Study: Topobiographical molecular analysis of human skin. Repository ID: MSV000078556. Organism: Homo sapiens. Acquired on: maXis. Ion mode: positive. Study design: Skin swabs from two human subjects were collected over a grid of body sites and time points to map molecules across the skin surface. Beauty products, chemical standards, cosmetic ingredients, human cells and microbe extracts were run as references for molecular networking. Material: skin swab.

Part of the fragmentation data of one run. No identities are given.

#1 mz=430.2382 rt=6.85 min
mz | abundance %
133.087 | 19.1
143.084 | 17.3
233.119 | 100.0
234.121 | 20.1
259.206 | 15.8
323.169 | 35.3
395.366 | 28.1
396.370 | 14.4
413.377 | 69.4
414.383 | 23.0

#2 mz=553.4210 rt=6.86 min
mz | abundance %
133.086 | 50.2
177.111 | 55.7
183.209 | 24.5
184.216 | 14.8
221.139 | 33.8
283.172 | 13.3
315.284 | 16.4
327.200 | 11.2
371.228 | 100.0
372.223 | 21.4

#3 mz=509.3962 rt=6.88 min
mz | abundance %
113.131 | 19.3
133.085 | 64.8
177.111 | 51.4
183.208 | 19.6
239.148 | 28.7
283.173 | 24.4
315.285 | 27.6
327.200 | 100.0
328.205 | 33.2
509.401 | 57.7

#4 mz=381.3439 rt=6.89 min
mz | abundance %
117.070 | 9.8
131.084 | 10.4
133.099 | 8.8
145.101 | 22.2
147.116 | 12.5
159.114 | 11.4
173.134 | 9.6
241.195 | 9.0
255.211 | 9.5
381.349 | 100.0

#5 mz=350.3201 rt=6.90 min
mz | abundance %
107.069 | 3.0
133.086 | 10.3
141.164 | 3.0
151.096 | 100.0
152.098 | 6.5
183.208 | 8.6
271.262 | 3.3
333.301 | 20.3
334.299 | 5.4
335.301 | 2.8

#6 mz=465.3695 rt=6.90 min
mz | abundance %
133.084 | 62.0
134.089 | 8.0
177.111 | 44.4
183.209 | 18.9
195.120 | 14.7
221.135 | 8.4
239.147 | 9.2
283.174 | 100.0
284.176 | 17.7
295.224 | 13.5

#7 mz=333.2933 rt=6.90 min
mz | abundance %
105.033 | 59.9
127.148 | 17.0
133.087 | 25.1
149.059 | 100.0
150.060 | 33.6
151.060 | 10.1
151.095 | 94.7
191.170 | 9.7
251.093 | 10.1
333.297 | 16.6

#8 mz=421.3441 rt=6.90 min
mz | abundance %
113.133 | 6.8
133.084 | 40.7
134.088 | 8.6
151.095 | 8.6
177.111 | 11.4
183.211 | 7.0
196.122 | 7.0
239.148 | 100.0
271.269 | 6.4
315.286 | 8.3

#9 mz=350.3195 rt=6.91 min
mz | abundance %
113.132 | 6.4
127.145 | 3.6
133.085 | 12.4
151.096 | 100.0
152.100 | 8.2
153.098 | 2.8
183.208 | 4.5
271.263 | 3.1
333.297 | 19.0
334.304 | 8.6

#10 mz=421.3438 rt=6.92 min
mz | abundance %
127.149 | 6.4
133.085 | 66.7
149.021 | 7.3
151.092 | 6.2
177.110 | 14.9
183.207 | 5.8
239.148 | 100.0
240.153 | 6.2
241.157 | 6.0
271.263 | 11.0

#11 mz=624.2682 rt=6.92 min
mz | abundance %
105.033 | 28.4
163.074 | 100.0
221.117 | 21.5
337.103 | 35.8
369.130 | 6.8
427.174 | 9.8
427.361 | 18.7
445.366 | 10.5
607.242 | 7.0
622.031 | 8.1

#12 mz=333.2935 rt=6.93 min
mz | abundance %
105.033 | 45.5
106.037 | 9.0
133.085 | 30.2
149.059 | 100.0
150.059 | 22.0
151.096 | 76.1
152.100 | 11.9
153.098 | 10.1
194.882 | 9.7
199.158 | 9.7

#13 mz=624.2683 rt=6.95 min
mz | abundance %
105.033 | 34.5
163.074 | 100.0
164.078 | 13.4
221.115 | 19.3
222.118 | 4.6
337.106 | 12.0
369.129 | 12.5
427.176 | 13.0
621.437 | 3.5
622.027 | 11.1

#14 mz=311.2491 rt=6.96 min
mz | abundance %
111.078 | 6.3
116.965 | 6.1
125.092 | 5.6
153.127 | 4.9
157.159 | 5.6
181.126 | 5.4
275.264 | 5.8
275.716 | 6.1
293.244 | 8.3
311.252 | 100.0

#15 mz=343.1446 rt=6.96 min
mz | abundance %
105.033 | 43.2
108.090 | 8.0
133.096 | 7.0
163.074 | 100.0
164.077 | 16.9
182.993 | 7.6
196.080 | 13.6
300.970 | 7.3
303.191 | 7.0
308.735 | 7.0

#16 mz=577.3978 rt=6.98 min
mz | abundance %
107.047 | 8.0
121.101 | 11.8
339.213 | 8.2
385.217 | 9.3
397.344 | 95.8
398.348 | 28.5
415.352 | 11.6
416.360 | 8.4
495.367 | 11.8
575.409 | 100.0

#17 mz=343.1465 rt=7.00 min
mz | abundance %
105.033 | 44.4
111.034 | 7.2
137.089 | 7.5
161.038 | 8.5
163.074 | 100.0
164.078 | 11.8
208.183 | 7.5
255.049 | 7.2
265.246 | 8.5
269.205 | 7.2

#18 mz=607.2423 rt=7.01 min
mz | abundance %
105.032 | 21.1
106.036 | 5.3
163.074 | 100.0
164.078 | 9.8
165.079 | 4.4
221.115 | 17.7
222.122 | 4.3
393.348 | 3.3
427.172 | 5.3
445.367 | 5.7

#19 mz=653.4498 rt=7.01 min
mz | abundance %
133.084 | 12.2
177.113 | 13.3
221.138 | 18.6
311.257 | 21.7
333.196 | 15.1
337.102 | 100.0
338.106 | 26.7
365.132 | 16.8
613.343 | 10.1
644.950 | 23.5

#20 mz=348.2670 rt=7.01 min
mz | abundance %
97.063 | 6.4
107.066 | 6.6
107.085 | 12.0
111.080 | 9.7
135.117 | 8.5
151.095 | 100.0
152.099 | 8.7
155.106 | 7.3
156.106 | 6.4
333.295 | 15.3

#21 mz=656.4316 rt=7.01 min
mz | abundance %
89.061 | 11.2
133.085 | 19.4
333.190 | 21.9
337.102 | 14.9
365.133 | 62.8
366.136 | 15.3
644.947 | 24.0
653.460 | 100.0
653.962 | 87.2
654.464 | 34.3

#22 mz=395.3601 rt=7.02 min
mz | abundance %
105.068 | 5.6
133.099 | 9.8
145.100 | 10.1
147.116 | 3.9
159.116 | 10.8
195.122 | 28.7
255.209 | 3.9
377.325 | 14.8
378.328 | 5.2
395.366 | 100.0

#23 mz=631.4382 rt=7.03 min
mz | abundance %
133.088 | 5.0
261.109 | 24.6
262.112 | 4.2
337.100 | 9.5
409.124 | 31.9
410.130 | 5.9
507.199 | 13.2
508.206 | 6.4
629.234 | 100.0
631.447 | 28.8

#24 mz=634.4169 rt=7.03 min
mz | abundance %
111.118 | 13.6
262.112 | 15.8
337.101 | 26.1
338.104 | 37.5
412.130 | 12.1
631.241 | 22.1
631.446 | 100.0
631.948 | 44.9
632.244 | 23.5
632.447 | 53.3

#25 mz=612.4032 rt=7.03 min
mz | abundance %
133.085 | 25.0
137.133 | 8.9
395.365 | 50.9
396.364 | 30.8
600.922 | 14.3
601.418 | 14.9
601.936 | 10.3
609.436 | 100.0
609.938 | 98.6
610.440 | 32.0

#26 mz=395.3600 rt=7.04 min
mz | abundance %
105.069 | 47.6
133.100 | 77.6
145.100 | 100.0
147.116 | 62.4
159.115 | 73.5
173.132 | 41.2
195.121 | 80.2
241.193 | 30.1
255.208 | 32.9
377.324 | 71.7

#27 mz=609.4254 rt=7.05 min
mz | abundance %
133.086 | 21.8
163.074 | 80.7
164.079 | 27.0
221.116 | 24.6
395.366 | 100.0
396.366 | 24.6
411.360 | 23.0
429.369 | 23.0
600.920 | 15.6
601.422 | 30.7

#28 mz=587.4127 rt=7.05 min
mz | abundance %
124.081 | 35.0
133.086 | 59.3
177.109 | 33.3
293.209 | 23.2
377.207 | 22.0
578.910 | 100.0
579.412 | 68.9
579.913 | 54.2
581.387 | 49.2
585.296 | 23.2

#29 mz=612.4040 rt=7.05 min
mz | abundance %
145.102 | 11.2
337.100 | 10.7
395.365 | 100.0
396.369 | 30.8
412.362 | 15.5
601.428 | 13.2
609.434 | 61.6
609.935 | 36.9
610.441 | 13.7
612.412 | 71.2

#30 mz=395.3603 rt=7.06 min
mz | abundance %
131.083 | 8.3
133.085 | 7.6
133.099 | 14.3
145.101 | 10.7
159.116 | 16.4
195.123 | 31.7
241.195 | 9.7
275.272 | 7.6
377.323 | 14.4
395.365 | 100.0

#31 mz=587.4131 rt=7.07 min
mz | abundance %
133.085 | 23.7
305.748 | 27.2
377.198 | 38.6
427.213 | 23.7
469.239 | 23.7
575.853 | 26.3
578.912 | 100.0
579.416 | 32.5
580.510 | 24.6
584.458 | 30.7

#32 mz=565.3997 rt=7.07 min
mz | abundance %
133.086 | 42.9
146.095 | 12.6
177.111 | 23.5
285.278 | 12.1
337.103 | 15.0
556.897 | 100.0
557.398 | 66.5
557.899 | 12.9
559.374 | 24.1
559.878 | 13.8

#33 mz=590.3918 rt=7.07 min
mz | abundance %
133.085 | 15.5
411.359 | 40.3
429.370 | 24.5
578.915 | 18.5
579.412 | 21.5
579.929 | 18.9
581.390 | 23.6
587.421 | 100.0
587.925 | 98.3
588.422 | 26.6

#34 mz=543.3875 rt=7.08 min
mz | abundance %
124.077 | 13.7
133.086 | 35.3
175.095 | 8.1
177.113 | 10.5
507.491 | 8.3
534.883 | 100.0
535.384 | 64.5
535.881 | 21.6
537.359 | 36.2
537.865 | 22.8

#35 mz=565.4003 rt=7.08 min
mz | abundance %
95.085 | 16.0
102.070 | 17.2
133.081 | 22.7
177.112 | 29.4
458.781 | 23.3
556.897 | 100.0
557.407 | 77.9
557.900 | 23.3
559.872 | 22.1
563.349 | 19.6

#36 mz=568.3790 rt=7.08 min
mz | abundance %
133.086 | 24.7
458.785 | 15.6
473.314 | 11.3
556.896 | 38.2
557.396 | 30.5
557.899 | 29.8
559.881 | 18.5
565.408 | 69.8
565.909 | 100.0
566.414 | 36.3

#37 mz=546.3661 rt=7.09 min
mz | abundance %
133.085 | 19.9
177.112 | 13.8
333.188 | 9.1
534.882 | 39.8
535.383 | 27.8
535.889 | 10.2
537.363 | 27.8
543.395 | 100.0
543.898 | 79.1
544.397 | 35.2

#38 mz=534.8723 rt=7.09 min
mz | abundance %
133.085 | 57.1
285.277 | 100.0
298.165 | 67.1
317.707 | 48.6
374.260 | 60.0
377.207 | 42.9
428.266 | 60.0
428.764 | 51.4
526.375 | 55.7
532.371 | 42.9

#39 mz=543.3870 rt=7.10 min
mz | abundance %
133.084 | 21.8
177.109 | 23.0
247.089 | 21.8
534.886 | 88.5
535.382 | 100.0
535.897 | 29.1
537.360 | 66.7
537.857 | 40.6
538.355 | 22.4
541.398 | 32.7

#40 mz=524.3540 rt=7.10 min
mz | abundance %
133.086 | 15.2
285.279 | 12.1
512.871 | 61.1
513.371 | 59.6
513.874 | 14.6
515.347 | 53.7
515.847 | 29.7
521.385 | 100.0
521.884 | 94.8
522.387 | 22.8

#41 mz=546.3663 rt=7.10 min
mz | abundance %
267.173 | 13.0
527.346 | 15.2
534.884 | 51.7
535.384 | 39.1
537.361 | 16.1
537.862 | 19.6
543.392 | 63.0
543.896 | 72.2
544.400 | 47.4
546.374 | 100.0

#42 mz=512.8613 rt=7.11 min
mz | abundance %
133.085 | 74.2
134.089 | 46.2
241.256 | 45.2
254.142 | 51.6
296.687 | 48.4
414.759 | 100.0
415.267 | 48.4
501.818 | 62.4
504.355 | 87.1
510.804 | 41.9

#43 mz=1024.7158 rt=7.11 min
mz | abundance %
190.132 | 8.1
193.096 | 7.1
205.099 | 7.1
243.139 | 8.7
491.395 | 7.4
599.142 | 7.4
943.460 | 7.4
1007.703 | 7.7
1008.729 | 8.1
1024.729 | 100.0

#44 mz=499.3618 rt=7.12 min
mz | abundance %
133.085 | 10.6
177.111 | 5.4
384.235 | 5.6
392.749 | 8.9
490.857 | 100.0
491.357 | 52.4
491.860 | 11.1
493.337 | 31.5
493.839 | 19.7
494.333 | 6.7

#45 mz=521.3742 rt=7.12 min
mz | abundance %
133.085 | 18.0
177.113 | 11.4
285.281 | 10.8
377.204 | 17.6
463.240 | 10.1
512.871 | 100.0
513.370 | 70.3
513.873 | 27.8
515.344 | 28.1
515.850 | 21.9

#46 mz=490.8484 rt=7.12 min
mz | abundance %
177.108 | 85.7
188.099 | 75.0
197.226 | 85.7
210.115 | 80.3
384.230 | 100.0
384.733 | 78.6
392.748 | 98.2
393.245 | 87.5
395.222 | 78.6
482.343 | 94.6

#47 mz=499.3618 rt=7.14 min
mz | abundance %
154.084 | 24.3
177.089 | 39.1
201.108 | 33.2
437.249 | 21.3
482.382 | 32.3
490.857 | 100.0
491.358 | 91.1
491.863 | 26.8
493.335 | 59.6
493.839 | 27.7

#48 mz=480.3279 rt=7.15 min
mz | abundance %
133.085 | 19.9
221.136 | 19.4
468.845 | 95.0
469.345 | 52.6
469.846 | 19.1
471.323 | 100.0
471.822 | 49.6
477.356 | 37.0
477.859 | 41.5
478.360 | 19.9

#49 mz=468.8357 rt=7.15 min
mz | abundance %
133.087 | 34.2
161.114 | 15.6
177.113 | 14.9
221.138 | 16.4
277.207 | 14.9
285.277 | 22.7
362.223 | 55.8
370.736 | 46.1
460.330 | 15.6
468.842 | 100.0

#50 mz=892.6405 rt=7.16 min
mz | abundance %
100.125 | 18.2
117.075 | 17.5
117.091 | 16.2
133.083 | 42.2
177.109 | 50.7
205.096 | 16.2
241.246 | 20.1
766.366 | 16.2
875.625 | 100.0
876.636 | 33.8

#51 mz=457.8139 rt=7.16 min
mz | abundance %
133.085 | 13.0
177.110 | 12.9
351.199 | 14.3
446.831 | 69.5
447.331 | 56.4
447.827 | 24.5
449.309 | 100.0
449.810 | 43.2
455.348 | 22.2
455.845 | 16.7

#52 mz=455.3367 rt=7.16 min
mz | abundance %
133.085 | 8.6
276.153 | 6.4
340.206 | 9.8
348.718 | 9.9
351.197 | 10.2
446.831 | 100.0
447.332 | 37.1
447.833 | 20.6
449.309 | 59.4
449.808 | 24.9

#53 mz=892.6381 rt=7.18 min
mz | abundance %
133.084 | 38.8
177.111 | 43.3
187.085 | 40.3
221.135 | 61.2
241.103 | 40.3
329.300 | 43.3
786.063 | 40.3
875.628 | 100.0
876.631 | 76.1
889.551 | 50.7

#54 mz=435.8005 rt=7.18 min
mz | abundance %
254.141 | 13.1
329.184 | 25.1
329.688 | 13.0
340.207 | 11.9
424.819 | 27.7
425.317 | 34.7
425.816 | 12.4
427.296 | 100.0
427.796 | 52.8
435.807 | 49.3

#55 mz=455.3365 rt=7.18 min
mz | abundance %
133.082 | 22.4
340.206 | 19.1
349.223 | 19.1
351.191 | 17.9
446.831 | 100.0
447.333 | 72.4
447.826 | 25.6
449.307 | 50.4
449.809 | 18.7
455.341 | 54.9

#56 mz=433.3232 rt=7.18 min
mz | abundance %
318.194 | 34.9
326.705 | 16.8
329.185 | 17.2
329.688 | 20.1
424.819 | 85.9
425.317 | 63.4
425.821 | 28.5
427.295 | 100.0
427.795 | 54.5
428.300 | 15.7

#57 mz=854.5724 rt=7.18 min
mz | abundance %
129.049 | 19.3
155.107 | 20.2
219.167 | 20.2
262.150 | 23.5
307.262 | 47.1
365.130 | 22.7
850.637 | 100.0
851.484 | 21.9
851.633 | 74.8
852.639 | 34.5

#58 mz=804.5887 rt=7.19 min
mz | abundance %
117.088 | 14.5
133.086 | 34.0
221.136 | 18.2
241.249 | 16.2
286.279 | 13.4
397.238 | 15.1
591.364 | 12.0
787.575 | 100.0
788.585 | 42.7
789.584 | 18.2

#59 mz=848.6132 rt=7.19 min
mz | abundance %
133.084 | 46.9
177.110 | 16.7
221.138 | 24.7
242.130 | 16.7
655.473 | 16.7
685.917 | 16.7
831.600 | 100.0
832.607 | 36.4
833.612 | 28.4
845.517 | 21.0

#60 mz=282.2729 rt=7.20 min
mz | abundance %
95.086 | 41.0
114.091 | 73.7
121.100 | 70.5
123.117 | 54.7
128.106 | 42.1
135.120 | 45.3
209.192 | 46.3
240.232 | 44.2
247.241 | 99.0
265.250 | 100.0

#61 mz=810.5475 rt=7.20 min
mz | abundance %
107.088 | 17.5
287.291 | 24.0
295.124 | 15.3
307.264 | 15.8
353.267 | 26.2
789.589 | 16.4
806.606 | 100.0
807.513 | 18.6
807.608 | 85.8
808.603 | 27.9

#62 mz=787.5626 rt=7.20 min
mz | abundance %
133.086 | 93.2
177.111 | 100.0
197.222 | 36.9
221.138 | 58.2
285.277 | 86.4
286.283 | 40.8
353.217 | 40.8
397.241 | 34.9
449.300 | 34.9
485.277 | 34.0

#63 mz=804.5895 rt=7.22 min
mz | abundance %
133.084 | 29.9
229.148 | 14.4
285.273 | 23.5
329.304 | 26.7
365.130 | 20.9
429.748 | 17.7
441.274 | 16.0
610.408 | 16.0
787.575 | 100.0
788.583 | 34.7

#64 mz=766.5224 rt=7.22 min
mz | abundance %
436.335 | 14.4
449.299 | 15.9
450.306 | 14.9
500.387 | 19.2
707.283 | 14.4
745.560 | 28.8
746.548 | 15.4
762.581 | 100.0
763.582 | 64.4
764.586 | 47.1

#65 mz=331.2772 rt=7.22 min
mz | abundance %
105.032 | 20.4
106.038 | 6.3
110.976 | 6.3
149.058 | 100.0
150.062 | 11.0
201.110 | 6.0
239.233 | 15.1
313.274 | 9.4
315.224 | 6.3
324.698 | 6.8

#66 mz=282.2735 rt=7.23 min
mz | abundance %
97.100 | 30.4
100.074 | 40.8
111.081 | 37.0
121.100 | 32.6
128.105 | 29.3
135.117 | 33.7
149.129 | 34.8
153.125 | 45.1
247.241 | 57.6
265.250 | 100.0

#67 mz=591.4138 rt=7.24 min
mz | abundance %
95.084 | 1.8
111.118 | 1.6
133.101 | 1.6
147.117 | 1.4
157.099 | 1.6
411.361 | 100.0
412.365 | 30.1
413.365 | 4.9
429.372 | 13.9
430.376 | 4.5

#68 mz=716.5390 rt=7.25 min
mz | abundance %
133.084 | 22.4
177.110 | 21.6
221.138 | 10.9
265.162 | 13.5
285.276 | 13.4
329.302 | 18.9
353.217 | 10.0
503.304 | 11.4
699.524 | 100.0
700.525 | 49.9

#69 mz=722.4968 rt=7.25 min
mz | abundance %
105.072 | 25.5
248.124 | 25.5
285.279 | 42.8
337.101 | 28.6
340.183 | 29.6
674.480 | 29.6
718.560 | 100.0
719.554 | 72.4
720.323 | 25.5
720.569 | 30.6

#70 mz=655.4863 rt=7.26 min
mz | abundance %
117.088 | 27.8
133.085 | 100.0
177.111 | 30.2
178.115 | 30.2
221.137 | 47.6
283.171 | 30.2
285.275 | 81.4
309.189 | 33.0
329.301 | 45.7
459.277 | 63.9

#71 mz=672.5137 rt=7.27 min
mz | abundance %
133.085 | 26.9
177.111 | 24.8
221.138 | 8.0
265.164 | 12.5
285.279 | 17.7
329.303 | 13.2
459.279 | 11.3
655.497 | 100.0
656.500 | 67.9
657.503 | 10.5

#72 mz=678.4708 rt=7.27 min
mz | abundance %
294.210 | 7.6
307.276 | 7.6
337.102 | 48.9
338.111 | 12.7
365.133 | 100.0
366.138 | 35.2
367.130 | 9.4
613.432 | 7.3
674.524 | 22.0
675.532 | 14.2

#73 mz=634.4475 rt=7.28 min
mz | abundance %
336.858 | 34.6
365.132 | 75.6
411.318 | 44.9
423.318 | 34.6
581.818 | 34.6
614.485 | 79.5
615.496 | 34.6
630.495 | 35.9
631.506 | 100.0
632.417 | 44.9

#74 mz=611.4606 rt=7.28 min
mz | abundance %
131.069 | 24.1
133.084 | 100.0
177.110 | 58.8
221.137 | 60.6
283.174 | 18.5
285.279 | 77.8
329.304 | 74.1
371.225 | 20.8
415.252 | 36.6
567.440 | 27.3

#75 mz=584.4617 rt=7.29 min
mz | abundance %
133.085 | 11.6
221.138 | 15.3
285.275 | 19.7
329.305 | 10.7
371.228 | 13.6
567.445 | 100.0
568.447 | 37.1
569.452 | 9.3
581.366 | 14.8
582.367 | 13.9

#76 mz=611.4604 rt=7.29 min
mz | abundance %
133.086 | 100.0
177.111 | 64.2
221.138 | 51.9
265.162 | 29.2
285.280 | 37.3
286.282 | 23.8
329.303 | 28.1
337.106 | 19.6
415.255 | 26.9
432.396 | 16.9

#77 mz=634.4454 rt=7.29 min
mz | abundance %
105.068 | 30.3
135.044 | 27.0
325.192 | 29.2
365.134 | 35.9
431.384 | 55.0
614.487 | 51.7
617.220 | 28.1
628.414 | 31.5
630.515 | 32.6
631.508 | 100.0

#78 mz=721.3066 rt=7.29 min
mz | abundance %
105.033 | 67.7
106.035 | 17.9
177.090 | 100.0
178.092 | 41.3
345.129 | 16.1
377.196 | 23.6
378.202 | 20.7
379.199 | 18.5
599.286 | 15.6
718.380 | 15.3

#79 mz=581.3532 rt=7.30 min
mz | abundance %
133.084 | 13.7
177.112 | 8.8
221.139 | 6.2
265.162 | 6.2
285.278 | 14.5
329.304 | 10.3
371.226 | 16.0
523.415 | 3.2
567.446 | 100.0
568.449 | 15.7

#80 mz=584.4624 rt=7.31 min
mz | abundance %
133.085 | 15.6
177.111 | 9.9
221.137 | 7.0
265.164 | 3.7
285.276 | 7.3
329.304 | 9.2
371.226 | 12.2
567.445 | 100.0
568.448 | 25.7
569.451 | 3.8

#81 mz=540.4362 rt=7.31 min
mz | abundance %
133.085 | 9.8
177.111 | 7.8
221.137 | 6.0
265.162 | 3.9
285.276 | 8.9
327.201 | 19.3
329.304 | 7.7
523.420 | 100.0
524.422 | 23.5
525.426 | 6.6

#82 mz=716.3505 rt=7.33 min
mz | abundance %
105.033 | 36.9
111.043 | 13.8
123.044 | 10.8
177.090 | 100.0
178.094 | 12.5
377.196 | 68.7
378.199 | 14.2
505.238 | 9.9
577.300 | 22.5
716.360 | 28.8

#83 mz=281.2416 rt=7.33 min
mz | abundance %
111.115 | 38.9
119.085 | 27.5
133.101 | 38.9
147.115 | 30.5
151.110 | 33.2
165.126 | 28.9
179.142 | 35.6
245.227 | 100.0
246.225 | 44.0
263.235 | 94.3

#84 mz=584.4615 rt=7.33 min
mz | abundance %
133.086 | 26.9
177.111 | 17.5
285.281 | 14.3
329.306 | 19.6
371.226 | 15.2
483.355 | 10.8
567.443 | 100.0
568.445 | 33.3
581.367 | 66.7
582.371 | 60.3

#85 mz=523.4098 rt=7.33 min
mz | abundance %
99.040 | 21.0
111.116 | 23.9
133.085 | 79.4
177.111 | 100.0
221.136 | 42.8
285.275 | 42.8
327.198 | 51.4
328.204 | 22.2
329.302 | 29.2
523.415 | 75.3

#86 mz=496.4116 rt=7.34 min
mz | abundance %
133.085 | 12.1
177.111 | 8.8
221.138 | 3.0
283.174 | 17.0
285.278 | 8.8
329.304 | 3.5
391.339 | 2.0
479.393 | 100.0
480.396 | 22.2
481.398 | 4.1

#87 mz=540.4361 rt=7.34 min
mz | abundance %
133.085 | 15.3
177.112 | 10.3
221.139 | 8.9
241.257 | 6.6
285.277 | 10.3
327.201 | 18.2
329.301 | 10.4
523.419 | 100.0
524.423 | 43.4
525.426 | 14.1

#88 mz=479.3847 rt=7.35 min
mz | abundance %
111.115 | 13.8
133.085 | 100.0
134.087 | 17.1
177.110 | 39.4
221.139 | 19.4
239.146 | 15.3
283.174 | 53.5
285.275 | 43.5
435.365 | 15.0
479.392 | 92.0

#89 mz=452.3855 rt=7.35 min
mz | abundance %
133.085 | 16.6
177.110 | 5.5
221.138 | 5.7
239.148 | 24.2
240.150 | 4.4
285.276 | 8.0
329.303 | 6.8
413.374 | 6.0
435.367 | 100.0
436.370 | 30.4

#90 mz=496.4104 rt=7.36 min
mz | abundance %
133.085 | 13.8
177.110 | 15.7
221.136 | 4.6
283.173 | 26.8
285.277 | 9.8
329.304 | 5.4
479.392 | 100.0
480.397 | 29.0
481.398 | 7.0
496.417 | 28.6

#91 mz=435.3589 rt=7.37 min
mz | abundance %
133.085 | 100.0
177.112 | 52.5
195.121 | 15.5
197.224 | 23.5
221.132 | 11.4
239.147 | 88.6
240.156 | 17.3
285.275 | 34.3
329.302 | 18.5
435.365 | 93.8

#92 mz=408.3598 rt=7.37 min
mz | abundance %
133.085 | 6.9
151.096 | 5.1
177.110 | 10.0
195.122 | 37.7
196.125 | 5.3
241.255 | 4.0
285.279 | 5.1
391.341 | 100.0
392.344 | 25.7
393.349 | 5.1

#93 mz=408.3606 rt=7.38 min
mz | abundance %
133.085 | 9.1
177.111 | 5.4
195.122 | 32.3
196.124 | 3.9
197.225 | 2.3
251.045 | 2.2
285.278 | 6.2
391.341 | 100.0
392.343 | 22.5
393.347 | 2.5

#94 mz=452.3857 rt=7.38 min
mz | abundance %
111.120 | 4.2
133.085 | 13.4
177.112 | 11.4
239.147 | 31.9
285.278 | 7.1
329.302 | 4.4
435.367 | 100.0
436.370 | 21.4
437.370 | 6.3
452.391 | 4.4

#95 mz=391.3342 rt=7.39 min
mz | abundance %
107.069 | 10.4
127.147 | 12.5
133.086 | 74.4
177.110 | 37.1
195.122 | 100.0
196.125 | 18.1
197.224 | 16.5
234.040 | 10.7
251.046 | 46.4
391.340 | 80.5

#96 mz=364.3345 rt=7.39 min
mz | abundance %
107.069 | 5.9
113.133 | 5.5
133.085 | 33.7
151.096 | 100.0
152.100 | 10.0
197.223 | 8.5
285.278 | 14.0
347.314 | 86.7
348.316 | 19.6
349.317 | 4.6

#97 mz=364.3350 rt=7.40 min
mz | abundance %
113.133 | 6.4
133.085 | 46.8
141.161 | 6.6
151.095 | 100.0
152.099 | 7.2
153.101 | 4.9
197.227 | 8.3
285.274 | 11.6
347.314 | 81.3
348.318 | 27.1

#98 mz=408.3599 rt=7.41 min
mz | abundance %
133.085 | 15.7
151.094 | 27.2
195.121 | 27.9
233.031 | 12.9
251.045 | 86.1
252.052 | 13.2
328.182 | 10.1
365.139 | 12.9
391.339 | 100.0
392.339 | 20.2

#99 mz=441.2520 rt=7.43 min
mz | abundance %
105.068 | 82.8
132.084 | 89.7
137.136 | 82.8
158.105 | 79.3
183.182 | 82.8
193.127 | 100.0
256.226 | 82.8
265.217 | 96.6
421.230 | 82.8
435.799 | 86.2

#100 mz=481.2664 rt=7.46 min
mz | abundance %
117.092 | 82.7
136.116 | 79.3
163.004 | 79.3
215.040 | 79.3
263.249 | 93.1
275.102 | 89.7
321.104 | 82.7
361.149 | 82.7
371.228 | 82.7
411.365 | 100.0

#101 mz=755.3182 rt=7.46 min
mz | abundance %
153.080 | 4.1
159.079 | 3.8
163.071 | 10.3
211.041 | 3.8
251.050 | 4.8
252.050 | 5.2
365.135 | 100.0
366.138 | 19.7
413.188 | 6.0
413.218 | 4.0

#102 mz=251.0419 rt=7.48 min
mz | abundance %
95.046 | 38.1
139.054 | 36.5
152.061 | 100.0
169.076 | 42.8
175.019 | 44.5
181.078 | 41.3
214.157 | 39.7
232.073 | 41.3
233.038 | 34.9
234.040 | 34.9

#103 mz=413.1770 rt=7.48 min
mz | abundance %
172.118 | 12.9
273.025 | 51.8
274.031 | 11.8
312.200 | 10.6
347.106 | 14.5
393.354 | 14.5
395.339 | 17.7
395.368 | 18.8
411.355 | 10.6
413.183 | 100.0

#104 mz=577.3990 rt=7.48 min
mz | abundance %
247.239 | 13.4
309.277 | 100.0
310.281 | 23.5
311.285 | 13.0
337.101 | 19.9
568.898 | 38.3
569.400 | 14.1
569.901 | 21.3
571.384 | 17.3
575.388 | 20.6

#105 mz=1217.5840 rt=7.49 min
mz | abundance %
177.088 | 67.4
201.112 | 100.0
695.366 | 50.6
799.384 | 62.9
800.398 | 67.4
841.412 | 79.8
895.473 | 68.6
945.453 | 62.9
1213.655 | 67.4
1214.662 | 91.0

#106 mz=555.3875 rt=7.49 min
mz | abundance %
133.083 | 13.8
177.116 | 12.1
309.277 | 87.2
310.285 | 34.3
546.884 | 41.2
547.385 | 37.8
549.357 | 17.5
549.860 | 14.3
553.381 | 17.5
555.396 | 100.0

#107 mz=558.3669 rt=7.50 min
mz | abundance %
301.139 | 12.7
309.276 | 100.0
310.279 | 17.6
393.211 | 12.7
546.886 | 18.3
547.386 | 14.4
549.860 | 17.3
555.398 | 54.3
555.900 | 48.6
556.400 | 25.2

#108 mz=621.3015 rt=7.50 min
mz | abundance %
105.038 | 58.1
177.090 | 53.2
277.220 | 48.4
295.225 | 100.0
311.292 | 38.7
412.368 | 54.8
422.312 | 38.7
428.677 | 38.7
605.496 | 38.7
619.261 | 38.7

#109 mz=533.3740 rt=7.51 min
mz | abundance %
133.082 | 9.5
141.111 | 25.4
309.278 | 100.0
310.282 | 20.5
524.870 | 42.3
525.375 | 46.1
525.873 | 11.6
527.348 | 45.2
527.841 | 10.4
528.344 | 10.8

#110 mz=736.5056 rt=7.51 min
mz | abundance %
108.081 | 12.5
154.085 | 11.8
172.097 | 17.7
191.112 | 9.0
245.230 | 9.7
538.447 | 10.4
556.458 | 40.3
557.458 | 22.9
574.467 | 100.0
575.464 | 21.5

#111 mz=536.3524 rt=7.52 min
mz | abundance %
133.084 | 17.4
309.277 | 100.0
310.282 | 22.8
524.870 | 25.4
525.377 | 17.1
525.875 | 11.5
527.349 | 16.0
533.383 | 45.5
533.888 | 43.9
534.383 | 15.3

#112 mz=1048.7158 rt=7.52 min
mz | abundance %
201.056 | 8.4
307.283 | 9.1
309.277 | 78.5
310.277 | 27.3
357.291 | 9.4
484.395 | 8.8
568.411 | 8.8
677.890 | 8.1
772.544 | 8.1
1048.731 | 100.0

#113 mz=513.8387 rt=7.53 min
mz | abundance %
133.084 | 9.5
309.278 | 100.0
310.280 | 34.8
502.855 | 36.2
503.356 | 30.5
503.861 | 13.2
505.331 | 32.3
505.837 | 22.1
511.372 | 64.5
511.872 | 50.0

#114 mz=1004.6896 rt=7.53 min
mz | abundance %
107.085 | 8.6
147.112 | 6.4
217.092 | 7.5
309.278 | 100.0
310.279 | 18.4
311.287 | 8.6
336.295 | 8.4
500.387 | 5.9
547.388 | 5.5
594.824 | 5.7

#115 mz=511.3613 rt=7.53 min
mz | abundance %
133.087 | 9.9
309.277 | 100.0
310.281 | 21.3
314.801 | 9.0
502.860 | 54.9
503.360 | 16.5
503.864 | 21.8
505.333 | 37.4
505.838 | 18.9
506.329 | 11.0

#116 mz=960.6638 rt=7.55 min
mz | abundance %
177.112 | 8.3
203.148 | 3.3
309.277 | 100.0
309.350 | 3.8
310.278 | 30.7
311.285 | 5.4
353.307 | 6.6
943.659 | 10.4
944.651 | 6.7
957.991 | 4.2

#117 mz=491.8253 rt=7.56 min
mz | abundance %
309.278 | 100.0
310.276 | 32.7
476.342 | 24.0
480.840 | 28.7
481.341 | 16.1
483.323 | 37.4
483.823 | 57.5
484.325 | 15.7
489.359 | 23.2
489.862 | 24.0

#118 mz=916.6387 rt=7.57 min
mz | abundance %
247.933 | 7.3
309.277 | 100.0
310.280 | 26.0
321.929 | 11.6
453.947 | 8.7
565.964 | 15.2
657.969 | 8.7
677.978 | 26.2
789.987 | 18.6
900.616 | 7.6
